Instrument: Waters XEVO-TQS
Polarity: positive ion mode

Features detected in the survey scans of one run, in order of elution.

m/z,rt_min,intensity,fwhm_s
346.981,7.84,7.7e6,126
373.825,7.84,7.7e6,221
373.888,7.84,7.2e6,219
430.158,7.87,1.3e7,74
90.797,7.87,1.2e7,201
430.221,7.87,1.0e7,78
388.759,7.87,9.8e6,197
430.095,7.87,9.5e6,54
429.969,7.87,9.5e6,92
240.671,7.87,9.2e6,189
374.518,7.87,9.2e6,213
348.494,7.87,9.0e6,225
430.032,7.87,8.7e6,170
241.175,7.87,8.2e6,162
389.326,7.87,7.7e6,215
363.176,7.87,7.7e6,207
240.986,7.87,7.5e6,102
240.923,7.87,7.0e6,170
325.682,7.87,6.8e6,64
91.238,7.91,1.1e7,207
306.525,7.91,9.4e6,211
241.112,7.91,8.1e6,94
240.797,7.91,7.9e6,140
241.049,7.91,7.8e6,176
359.521,7.91,7.3e6,199
327.636,7.91,7.2e6,243
347.674,7.94,8.0e6,207
363.365,7.94,7.1e6,199
113.613,7.97,9.2e6,277
347.800,7.97,9.2e6,215
347.737,8.01,1.0e7,199
363.491,8.01,7.6e6,172
347.170,8.01,7.4e6,130
347.359,8.01,6.8e6,142
241.364,8.04,7.7e6,195
240.860,8.04,7.5e6,78
335.576,8.04,7.4e6,199
241.427,8.04,7.3e6,80
389.137,8.07,8.3e6,185
460.844,8.07,7.3e6,205
